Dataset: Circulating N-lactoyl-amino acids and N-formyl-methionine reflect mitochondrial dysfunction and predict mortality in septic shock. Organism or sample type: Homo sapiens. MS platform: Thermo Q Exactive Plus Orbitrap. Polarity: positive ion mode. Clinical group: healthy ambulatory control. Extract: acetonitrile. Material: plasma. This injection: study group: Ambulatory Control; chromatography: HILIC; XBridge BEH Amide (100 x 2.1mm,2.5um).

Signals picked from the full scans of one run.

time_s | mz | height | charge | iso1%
345 | 717.986 | 5.1e5 | - | -
345 | 629.481 | 5.0e5 | - | -
345 | 587.476 | 4.6e5 | - | -
345 | 799.988 | 4.2e5 | - | -
345 | 357.157 | 4.0e5 | - | -
345 | 882.955 | 3.4e5 | - | -
345 | 858.029 | 2.9e5 | - | -
345 | 219.032 | 2.6e5 | - | -
345 | 477.455 | 1.9e5 | - | -
346 | 696.031 | 9.0e5 | - | -
346 | 104.987 | 8.6e5 | - | -
346 | 694.024 | 8.1e5 | - | -
346 | 90.977 | 7.3e5 | - | -
346 | 616.977 | 6.7e5 | - | -
346 | 147.022 | 6.4e5 | - | -
346 | 778.034 | 5.7e5 | - | -
346 | 298.025 | 5.6e5 | - | -
346 | 547.477 | 5.0e5 | - | -
346 | 776.027 | 4.8e5 | - | -
346 | 576.499 | 4.3e5 | - | -
346 | 575.495 | 3.7e5 | - | -
346 | 628.477 | 3.6e5 | - | -
346 | 681.940 | 3.4e5 | - | -
346 | 739.982 | 3.1e5 | - | -
346 | 792.964 | 3.1e5 | - | -
347 | 575.977 | 8.8e5 | 2 | 35
347 | 128.948 | 8.1e5 | - | -
347 | 534.975 | 7.1e5 | - | -
347 | 698.981 | 7.1e5 | - | -
347 | 657.979 | 6.7e5 | - | -
347 | 710.961 | 5.0e5 | - | -
347 | 514.968 | 4.9e5 | - | -
347 | 669.960 | 4.9e5 | - | -
347 | 450.977 | 4.5e5 | - | -
347 | 874.968 | 4.0e5 | - | -
347 | 640.939 | 3.6e5 | - | -
347 | 436.012 | 3.6e5 | - | -
347 | 722.942 | 3.5e5 | - | -
347 | 763.943 | 3.3e5 | - | -
347 | 87.218 | 2.8e5 | - | -
347 | 940.996 | 2.5e5 | - | -
347 | 640.457 | 2.3e5 | - | -
347 | 598.990 | 2.2e5 | - | -
347 | 884.522 | 2.0e5 | - | -
349 | 336.986 | 8.1e5 | - | -
349 | 814.500 | 5.4e5 | - | -
349 | 486.489 | 5.4e5 | - | -
349 | 84.556 | 5.4e5 | - | -
349 | 78.106 | 4.7e5 | - | -
349 | 858.993 | 4.6e5 | - | -
349 | 720.516 | 4.4e5 | - | -
349 | 704.980 | 4.1e5 | - | -
349 | 350.973 | 3.6e5 | - | -
349 | 354.009 | 3.5e5 | - | -
349 | 896.503 | 3.5e5 | - | -
349 | 156.042 | 3.3e5 | - | -
349 | 843.521 | 3.3e5 | - | -
349 | 93.667 | 2.6e5 | - | -
349 | 925.523 | 2.6e5 | - | -
350 | 703.476 | 1.0e6 | - | -
350 | 228.022 | 9.8e5 | - | -
350 | 802.020 | 8.7e5 | 2 | 59
350 | 638.012 | 8.1e5 | 2 | 40
350 | 785.480 | 7.5e5 | - | -
350 | 896.003 | 7.3e5 | - | -
350 | 418.989 | 7.0e5 | - | -
350 | 960.965 | 6.7e5 | 2 | 61
350 | 269.022 | 6.5e5 | - | -
350 | 937.004 | 6.3e5 | - | -
350 | 172.980 | 6.2e5 | - | -
350 | 773.499 | 5.7e5 | 2 | 59
350 | 268.852 | 5.6e5 | - | -
350 | 989.985 | 5.5e5 | - | -
350 | 761.518 | 4.2e5 | - | -
350 | 751.963 | 4.0e5 | - | -
350 | 978.004 | 4.0e5 | - | -
350 | 244.954 | 3.9e5 | - | -
350 | 351.030 | 3.3e5 | - | -
350 | 747.001 | 2.9e5 | - | -
350 | 937.504 | 2.8e5 | - | -
350 | 623.954 | 2.7e5 | - | -
350 | 169.980 | 2.1e5 | - | -
351 | 732.497 | 1.0e6 | - | -
351 | 884.021 | 4.2e5 | - | -
351 | 679.515 | 4.0e5 | - | -
351 | 252.993 | 3.2e5 | - | -
352 | 229.155 | 6.1e5 | - | -
352 | 251.137 | 4.1e5 | - | -
352 | 990.487 | 2.5e5 | - | -
353 | 207.014 | 1.1e6 | - | -
353 | 847.064 | 9.7e5 | - | -
353 | 789.022 | 8.4e5 | - | -
353 | 871.025 | 6.4e5 | - | -
353 | 527.991 | 6.2e5 | - | -
353 | 511.970 | 5.8e5 | - | -
353 | 929.066 | 5.2e5 | - | -
353 | 704.999 | 5.1e5 | - | -
353 | 269.027 | 4.4e5 | - | -
353 | 541.034 | 4.1e5 | - | -
353 | 186.981 | 4.1e5 | - | -
353 | 786.996 | 3.8e5 | - | -
353 | 816.020 | 3.7e5 | - | -
353 | 966.024 | 2.3e5 | 2 | 81
354 | 581.993 | 9.8e5 | - | -
354 | 652.015 | 9.5e5 | - | -
354 | 687.104 | 9.2e5 | - | -
354 | 663.995 | 9.0e5 | - | -
354 | 540.992 | 9.0e5 | - | -
354 | 377.028 | 8.1e5 | - | -
354 | 693.017 | 7.1e5 | - | -
354 | 552.971 | 7.0e5 | - | -
354 | 459.031 | 6.9e5 | - | -
354 | 499.989 | 6.9e5 | - | -
354 | 253.015 | 6.8e5 | - | -
354 | 622.996 | 6.3e5 | - | -
354 | 603.035 | 5.9e5 | - | -
354 | 371.020 | 5.7e5 | - | -
354 | 593.973 | 5.6e5 | - | -
354 | 105.005 | 5.5e5 | - | -
354 | 745.999 | 5.4e5 | - | -
354 | 488.009 | 5.3e5 | - | -
354 | 566.975 | 4.4e5 | - | -
354 | 716.978 | 4.3e5 | - | -
354 | 634.974 | 3.9e5 | 2 | 40
354 | 675.976 | 3.6e5 | - | -
354 | 104.977 | 3.5e5 | - | -
354 | 798.981 | 3.4e5 | - | -
354 | 640.034 | 3.2e5 | - | -
354 | 769.960 | 3.1e5 | - | -
355 | 104.956 | 7.1e5 | - | -
355 | 186.910 | 3.6e5 | - | -
357 | 364.047 | 9.2e5 | - | -
357 | 110.071 | 5.0e5 | - | -
357 | 528.053 | 4.7e5 | - | -
357 | 610.056 | 3.4e5 | - | -
357 | 104.920 | 1.6e5 | - | -
358 | 478.026 | 8.5e5 | - | -
358 | 560.030 | 5.9e5 | - | -
358 | 446.050 | 5.2e5 | - | -
358 | 642.032 | 3.0e5 | - | -
358 | 175.006 | 2.9e5 | - | -
358 | 304.026 | 2.7e5 | - | -
358 | 135.003 | 2.3e5 | - | -
358 | 171.149 | 1.7e5 | - | -
358 | 222.022 | 1.6e5 | - | -
359 | 481.036 | 9.1e5 | - | -
359 | 396.023 | 9.1e5 | - | -
359 | 337.981 | 7.9e5 | - | -
359 | 340.991 | 7.5e5 | - | -
359 | 104.980 | 7.4e5 | - | -
359 | 563.039 | 7.3e5 | - | -
359 | 422.994 | 5.7e5 | - | -
359 | 587.000 | 4.6e5 | - | -
359 | 251.983 | 4.6e5 | - | -
359 | 645.041 | 4.4e5 | - | -
359 | 419.984 | 3.8e5 | - | -
359 | 504.997 | 3.8e5 | - | -
359 | 583.990 | 3.5e5 | - | -
359 | 186.966 | 3.5e5 | - | -
359 | 501.988 | 3.1e5 | - | -
359 | 128.937 | 2.4e5 | - | -
360 | 133.061 | 1.0e6 | - | -
360 | 526.101 | 9.3e5 | - | -
360 | 257.009 | 7.9e5 | - | -
360 | 186.984 | 7.6e5 | - | -
360 | 105.003 | 6.5e5 | - | -
360 | 423.033 | 5.8e5 | - | -
360 | 505.037 | 5.6e5 | - | -
360 | 268.848 | 4.6e5 | - | -
360 | 587.040 | 4.2e5 | - | -
360 | 281.009 | 3.7e5 | - | -
360 | 186.908 | 3.2e5 | - | -
360 | 187.024 | 3.1e5 | - | -
360 | 561.480 | 2.5e5 | - | -
360 | 255.978 | 2.1e5 | - | -
361 | 168.100 | 1.1e6 | - | -
361 | 250.102 | 9.5e5 | - | -
361 | 674.957 | 3.3e5 | - | -
361 | 364.992 | 3.2e5 | - | -
362 | 128.959 | 1.1e6 | - | -
362 | 779.918 | 8.0e5 | 2 | 52
362 | 269.147 | 4.9e5 | - | -
362 | 684.926 | 4.2e5 | - | -
362 | 187.082 | 3.6e5 | - | -
362 | 129.003 | 3.1e5 | - | -
362 | 187.012 | 2.8e5 | - | -
362 | 109.026 | 2.8e5 | - | -
362 | 317.924 | 2.7e5 | - | -
362 | 104.408 | 1.8e5 | - | -
364 | 128.958 | 1.1e6 | - | -
364 | 128.949 | 1.0e6 | - | -
364 | 239.064 | 9.6e5 | - | -
364 | 914.903 | 7.2e5 | - | -
364 | 709.895 | 5.5e5 | - | -
364 | 105.006 | 3.3e5 | - | -
365 | 130.958 | 1.0e6 | - | -
365 | 520.945 | 2.9e5 | - | -
365 | 128.905 | 2.7e5 | - | -
365 | 460.065 | 2.2e5 | - | -
366 | 492.907 | 9.6e5 | - | -
366 | 253.999 | 9.6e5 | - | -
366 | 378.012 | 7.5e5 | - | -
366 | 159.076 | 7.4e5 | - | -
366 | 378.062 | 7.0e5 | - | -
366 | 460.015 | 5.5e5 | - | -
366 | 336.002 | 5.1e5 | - | -
366 | 401.973 | 5.1e5 | - | -
366 | 873.902 | 4.4e5 | - | -
366 | 296.059 | 3.8e5 | - | -
366 | 542.069 | 2.7e5 | - | -
366 | 575.412 | 2.6e5 | - | -
366 | 870.938 | 2.3e5 | - | -
366 | 102.055 | 2.3e5 | - | -
367 | 750.897 | 1.0e6 | - | -
367 | 548.079 | 7.3e5 | - | -
367 | 460.924 | 6.7e5 | - | -
367 | 294.938 | 6.5e5 | - | -
367 | 630.082 | 6.4e5 | - | -
367 | 466.076 | 5.5e5 | - | -
367 | 564.909 | 4.4e5 | - | -
367 | 318.900 | 4.4e5 | - | -
367 | 482.906 | 3.7e5 | - | -
367 | 885.882 | 3.5e5 | - | -
367 | 639.873 | 3.5e5 | - | -
367 | 692.854 | 3.3e5 | - | -
367 | 833.401 | 2.9e5 | 2 | 71
367 | 938.863 | 2.8e5 | - | -
367 | 446.845 | 2.3e5 | - | -
367 | 410.905 | 2.1e5 | - | -
367 | 462.903 | 2.1e5 | - | -
368 | 586.891 | 1.0e6 | - | -
368 | 861.922 | 9.2e5 | - | -
368 | 791.898 | 7.5e5 | - | -
368 | 602.922 | 6.0e5 | - | -
368 | 545.890 | 5.9e5 | - | -
368 | 943.924 | 5.8e5 | - | -
368 | 264.119 | 5.1e5 | - | -
368 | 706.932 | 3.5e5 | - | -
368 | 762.877 | 3.3e5 | - | -
368 | 862.422 | 3.0e5 | - | -
368 | 967.885 | 2.5e5 | - | -
368 | 915.404 | 2.5e5 | - | -
368 | 616.414 | 2.3e5 | - | -
368 | 874.402 | 1.9e5 | - | -
368 | 308.990 | 1.9e5 | - | -
369 | 820.919 | 1.1e6 | - | -
369 | 551.451 | 1.1e6 | - | -
369 | 656.914 | 1.0e6 | - | -
369 | 105.029 | 8.3e5 | - | -
369 | 646.912 | 8.0e5 | - | -
369 | 931.943 | 8.0e5 | - | -
369 | 187.007 | 7.7e5 | - | -
369 | 902.923 | 6.5e5 | 2 | 58
369 | 686.436 | 6.4e5 | 2 | 55
369 | 439.926 | 6.3e5 | - | -
369 | 728.915 | 5.9e5 | - | -
369 | 542.927 | 5.8e5 | - | -
369 | 269.149 | 5.6e5 | - | -
369 | 624.930 | 5.6e5 | - | -
369 | 809.441 | 5.5e5 | 2 | 141
369 | 645.434 | 5.2e5 | 2 | 124
369 | 563.431 | 5.1e5 | 2 | 100
369 | 821.421 | 4.8e5 | - | -
369 | 996.906 | 4.0e5 | - | -
369 | 186.911 | 4.0e5 | - | -
369 | 212.972 | 3.6e5 | - | -
369 | 797.961 | 3.3e5 | - | -
369 | 510.937 | 3.0e5 | - | -
369 | 436.963 | 2.8e5 | - | -
369 | 745.623 | 2.7e5 | - | -
369 | 186.976 | 2.6e5 | - | -
369 | 944.424 | 2.6e5 | - | -
369 | 824.970 | 2.4e5 | - | -
369 | 493.409 | 2.3e5 | - | -
369 | 123.003 | 1.5e5 | - | -
370 | 738.917 | 9.8e5 | 2 | 50
370 | 697.915 | 9.0e5 | 2 | 43
370 | 458.969 | 8.8e5 | - | -
370 | 104.957 | 8.2e5 | - | -
370 | 87.977 | 7.9e5 | - | -
370 | 527.991 | 7.4e5 | - | -
370 | 622.977 | 7.0e5 | - | -
370 | 268.853 | 6.0e5 | - | -
370 | 768.440 | 5.9e5 | - | -
370 | 891.445 | 5.8e5 | - | -
370 | 469.448 | 5.0e5 | - | -
370 | 268.950 | 4.9e5 | - | -
370 | 810.917 | 4.2e5 | - | -
370 | 187.082 | 3.8e5 | - | -
370 | 788.936 | 3.0e5 | - | -
370 | 694.987 | 2.2e5 | - | -
370 | 268.937 | 2.0e5 | - | -
370 | 956.405 | 1.7e5 | - | -
370 | 751.399 | 1.6e5 | - | -
372 | 732.498 | 1.0e6 | 2 | 53
372 | 850.441 | 5.0e5 | - | -
372 | 84.556 | 4.2e5 | - | -
372 | 761.519 | 4.0e5 | - | -
372 | 178.009 | 3.7e5 | - | -
372 | 522.430 | 3.6e5 | - | -
372 | 169.980 | 3.6e5 | - | -
372 | 481.916 | 3.3e5 | - | -
372 | 199.991 | 3.1e5 | - | -
372 | 469.935 | 3.1e5 | - | -
372 | 925.523 | 3.0e5 | - | -
372 | 664.997 | 2.4e5 | - | -
372 | 93.667 | 2.3e5 | - | -
372 | 710.396 | 2.0e5 | - | -
373 | 75.444 | 1.0e6 | - | -
373 | 919.963 | 9.3e5 | 2 | 69
373 | 773.499 | 7.6e5 | - | -
373 | 78.107 | 7.1e5 | - | -
373 | 879.463 | 6.7e5 | - | -
373 | 486.489 | 6.6e5 | 2 | 44
373 | 105.004 | 6.5e5 | - | -
373 | 814.500 | 6.1e5 | 2 | 73
373 | 104.980 | 5.9e5 | - | -
373 | 727.437 | 5.8e5 | 2 | 131
373 | 500.992 | 5.3e5 | - | -
373 | 961.466 | 4.6e5 | 2 | 60
373 | 104.982 | 4.2e5 | - | -
373 | 427.945 | 4.1e5 | - | -
373 | 950.961 | 3.8e5 | - | -
373 | 582.995 | 3.8e5 | - | -
373 | 457.467 | 3.6e5 | - | -
373 | 937.504 | 3.0e5 | - | -
373 | 952.940 | 2.4e5 | - | -
373 | 598.991 | 2.3e5 | - | -
373 | 892.919 | 2.3e5 | - | -
373 | 96.329 | 2.3e5 | - | -
373 | 108.249 | 2.1e5 | - | -
373 | 71.658 | 2.1e5 | - | -
373 | 104.408 | 2.0e5 | - | -
374 | 633.454 | 1.1e6 | 2 | 41
374 | 660.964 | 1.1e6 | - | -
374 | 972.945 | 1.0e6 | 1 | 29
374 | 960.964 | 9.8e5 | 1 | 28
374 | 756.459 | 8.8e5 | - | -
374 | 826.481 | 8.7e5 | - | -
374 | 896.002 | 8.4e5 | - | -
374 | 802.018 | 8.2e5 | - | -
374 | 867.482 | 7.8e5 | 2 | 144
374 | 742.967 | 7.3e5 | - | -
374 | 937.003 | 6.7e5 | - | -
374 | 838.462 | 6.6e5 | 2 | 58
374 | 855.502 | 6.3e5 | - | -
374 | 932.446 | 6.3e5 | - | -
374 | 797.460 | 5.6e5 | - | -
374 | 949.485 | 5.5e5 | 2 | 145
374 | 333.956 | 5.2e5 | - | -
374 | 292.977 | 5.2e5 | - | -
374 | 87.218 | 4.6e5 | - | -
374 | 868.958 | 4.4e5 | - | -
374 | 720.516 | 3.9e5 | - | -
374 | 657.415 | 3.8e5 | - | -
374 | 990.486 | 3.6e5 | - | -
374 | 802.519 | 3.5e5 | - | -
374 | 541.951 | 3.4e5 | - | -
374 | 278.944 | 3.3e5 | - | -
374 | 555.000 | 3.3e5 | - | -
374 | 271.421 | 2.8e5 | - | -
374 | 768.938 | 2.7e5 | - | -
374 | 87.749 | 2.7e5 | - | -
374 | 266.608 | 2.7e5 | - | -
374 | 518.014 | 2.6e5 | - | -
374 | 575.977 | 2.6e5 | - | -
374 | 377.945 | 2.5e5 | - | -
374 | 978.509 | 2.2e5 | - | -
374 | 105.581 | 2.2e5 | - | -
374 | 72.220 | 2.1e5 | - | -
374 | 80.769 | 1.8e5 | - | -
374 | 974.925 | 1.4e5 | - | -
375 | 520.920 | 7.5e5 | - | -
375 | 604.433 | 6.2e5 | - | -
375 | 984.926 | 4.6e5 | - | -
375 | 481.429 | 4.4e5 | - | -
375 | 955.904 | 4.2e5 | - | -
375 | 434.984 | 4.1e5 | - | -
375 | 534.410 | 3.1e5 | - | -
376 | 128.949 | 1.0e6 | - | -
376 | 504.888 | 1.0e6 | - | -
376 | 422.885 | 9.2e5 | - | -
376 | 356.913 | 8.6e5 | - | -
376 | 378.921 | 6.5e5 | - | -
376 | 104.999 | 5.4e5 | - | -
376 | 400.903 | 4.6e5 | - | -
376 | 106.972 | 3.2e5 | - | -
376 | 648.891 | 2.7e5 | - | -
377 | 318.900 | 8.4e5 | - | -
377 | 296.918 | 7.7e5 | - | -
377 | 140.068 | 7.0e5 | - | -
377 | 340.882 | 6.8e5 | - | -
377 | 112.087 | 5.6e5 | - | -
377 | 146.118 | 3.3e5 | - | -
377 | 225.035 | 3.0e5 | - | -
377 | 371.000 | 2.6e5 | - | -
377 | 392.981 | 1.8e5 | - | -
377 | 256.300 | 1.4e5 | - | -
378 | 155.043 | 8.5e5 | - | -
378 | 244.079 | 7.7e5 | - | -
